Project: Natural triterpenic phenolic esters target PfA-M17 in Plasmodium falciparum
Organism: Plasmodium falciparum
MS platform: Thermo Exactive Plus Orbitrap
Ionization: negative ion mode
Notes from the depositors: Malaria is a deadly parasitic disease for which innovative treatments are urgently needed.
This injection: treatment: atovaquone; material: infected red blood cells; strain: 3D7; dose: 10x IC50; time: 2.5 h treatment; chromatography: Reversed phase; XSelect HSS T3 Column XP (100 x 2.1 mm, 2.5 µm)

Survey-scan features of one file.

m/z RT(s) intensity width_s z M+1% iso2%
154.992 487 1.1e6 8 - - -
148.958 487 9.5e5 8 - - -
321.231 487 7.1e5 36 - - -
170.940 487 5.6e5 9 - - -
168.943 487 1.7e6 9 - - -
192.988 487 1.1e6 8 1 3 -
265.168 490 6.7e5 59 1 13 -
267.065 491 9.8e5 10 1 8 5
103.040 492 2.9e6 9 - - -
218.089 493 1.9e6 26 - - -
217.002 493 1.0e6 15 - - -
286.152 494 5.0e5 52 1 15 27
211.074 495 2.0e6 16 - - -
116.972 495 1.6e6 15 - - -
171.006 495 1.4e6 5 1 4 -
154.928 495 1.2e6 11 - - -
216.092 495 2.8e6 34 - - -
195.042 495 1.8e6 67 - - -
249.054 495 1.7e6 6 1 8 5
284.155 495 7.7e5 52 - - -
252.173 497 4.9e5 50 - - -
259.022 498 3.0e6 17 1 7 2
322.044 500 6.0e5 8 1 10 -
92.928 501 1.4e6 36 - - -
94.925 501 9.6e5 27 - - -
283.069 502 1.2e6 6 1 11 32
89.024 503 4.3e6 9 - - -
103.040 505 2.7e6 4 - - -
239.059 505 1.2e6 6 1 13 34
184.001 506 1.8e6 10 1 3 -
229.011 506 6.2e5 20 - - -
103.040 507 3.0e6 5 - - -
116.893 507 1.5e6 3 - - -
197.039 507 6.0e5 67 - - -
114.895 508 1.4e6 6 - - -
118.890 508 5.1e5 6 - - -
89.024 509 4.2e6 6 - - -
217.082 509 2.5e6 6 1 8 -
253.059 510 1.0e6 6 1 9 32
211.074 511 2.1e6 22 - - -
215.032 512 4.7e5 11 - - -
89.024 514 3.8e6 4 - - -
613.159 514 2.4e6 5 1 21 6
218.139 514 1.8e6 18 - - -
364.034 514 8.0e5 9 1 11 39
328.058 515 3.8e6 9 1 10 4
404.052 515 1.2e6 9 1 11 4
307.074 515 7.5e5 6 - - -
342.052 515 4.6e5 7 - - -
635.141 515 5.3e5 7 1 23 10
89.024 516 3.7e6 2 - - -
103.040 518 4.0e6 4 - - -
160.061 518 1.5e6 6 1 7 -
217.002 518 1.3e6 24 - - -
128.035 519 5.3e5 26 - - -
89.024 519 3.4e6 9 - - -
103.040 521 4.6e6 4 - - -
213.071 521 7.6e5 62 - - -
211.074 522 2.4e6 5 - - -
218.139 522 2.2e6 8 - - -
194.095 522 1.9e6 52 1 9 35
116.972 522 1.9e6 28 - - -
154.928 522 1.3e6 30 - - -
322.044 522 1.2e6 10 1 9 -
146.983 522 5.1e5 65 - - -
259.022 523 1.0e6 18 - - -
103.040 525 4.4e6 5 - - -
168.990 525 2.4e6 4 - - -
171.027 528 1.0e6 33 1 7 -
127.001 529 1.3e6 28 1 4 -
160.998 529 1.1e6 30 - - -
118.969 529 7.1e5 31 - - -
116.928 529 5.8e5 89 - - -
267.065 529 4.4e5 9 1 10 -
89.024 529 3.1e6 12 - - -
168.990 530 4.3e6 5 - - -
174.956 537 6.3e5 100 - - -
130.051 539 2.6e6 3 - - -
185.043 541 2.3e6 26 - - -
250.993 541 8.0e5 28 1 6 -
198.051 541 7.8e5 7 1 13 -
226.949 541 4.5e5 19 - - -
130.051 542 4.4e6 5 1 5 -
212.054 542 4.3e5 6 1 9 -
88.040 543 6.3e5 6 - - -
273.037 543 5.4e5 12 1 10 -
103.040 544 4.7e6 5 - - -
143.991 545 2.1e6 4 1 3 2
124.984 546 1.3e6 3 - - -
181.947 547 4.6e5 10 - - -
188.017 547 1.1e6 8 1 5 -
97.965 547 9.2e5 8 - - -
143.991 548 2.4e6 5 1 2 -
124.984 548 1.5e6 4 - - -
119.947 548 8.3e5 10 - - -
155.009 549 3.9e6 2 - - -
111.020 552 1.0e6 7 1 4 -
223.019 556 3.0e6 53 1 7 2
156.990 556 1.3e6 55 - - -
169.048 556 1.1e6 23 - - -
